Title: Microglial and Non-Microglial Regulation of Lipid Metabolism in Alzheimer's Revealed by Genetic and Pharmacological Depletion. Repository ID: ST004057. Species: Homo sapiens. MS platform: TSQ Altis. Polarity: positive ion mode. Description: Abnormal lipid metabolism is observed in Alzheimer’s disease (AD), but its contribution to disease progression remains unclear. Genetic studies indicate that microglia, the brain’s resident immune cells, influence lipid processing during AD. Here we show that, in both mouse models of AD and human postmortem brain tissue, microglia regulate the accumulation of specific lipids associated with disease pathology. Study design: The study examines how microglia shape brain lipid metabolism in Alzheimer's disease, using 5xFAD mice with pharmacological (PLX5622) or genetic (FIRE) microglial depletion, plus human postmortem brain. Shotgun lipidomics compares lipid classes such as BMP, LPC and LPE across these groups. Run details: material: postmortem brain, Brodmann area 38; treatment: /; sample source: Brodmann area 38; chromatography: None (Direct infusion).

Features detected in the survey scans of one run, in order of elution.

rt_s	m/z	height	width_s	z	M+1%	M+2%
2	522.2	2.5e5	4	-	-	-
3	658.6	1.3e5	4	-	-	-
4	846.4	2.2e5	3	-	-	-
4	567.7	1.3e5	5	-	-	-
4	828.3	6.7e4	6	-	-	-
4	669.9	3.0e5	13	-	-	-
4	499.4	1.4e5	6	-	-	-
4	714.1	6.9e4	7	-	-	-
5	630.8	2.2e5	5	-	-	-
5	623.3	1.8e5	9	-	-	-
5	794.8	6.0e4	4	-	-	-
6	661.5	1.8e5	9	-	-	-
6	843.7	5.7e4	4	-	-	-
7	611.1	1.8e5	3	-	-	-
8	683.1	1.3e5	13	-	-	-
8	823.0	4.5e4	6	-	-	-
9	585.2	1.8e6	5	-	-	-
9	574.5	3.7e5	4	-	-	-
9	619.5	3.4e5	4	-	-	-
9	527.6	1.1e5	6	-	-	-
9	686.7	6.0e4	5	-	-	-
10	618.2	3.1e5	3	-	-	-
10	513.0	2.7e5	9	-	-	-
10	502.8	2.4e5	3	-	-	-
10	507.8	2.0e5	4	-	-	-
10	515.5	1.4e5	6	-	-	-
10	648.9	1.1e5	9	-	-	-
11	519.7	2.0e5	10	-	-	-
11	684.5	8.1e4	5	-	-	-
11	797.8	5.0e4	5	-	-	-
12	594.3	9.3e4	4	-	-	-
12	682.0	8.7e4	9	-	-	-
12	719.8	7.1e4	6	-	-	-
13	709.0	8.2e4	7	-	-	-
13	554.0	5.2e4	7	-	-	-
13	793.3	5.1e4	5	-	-	-
13	694.8	7.1e4	4	-	-	-
14	555.4	2.4e5	3	-	-	-
14	741.0	3.8e4	5	-	-	-
15	658.1	1.4e5	9	-	-	-
15	742.5	1.0e5	3	-	-	-
15	538.5	8.2e4	12	-	-	-
15	750.6	6.1e4	7	-	-	-
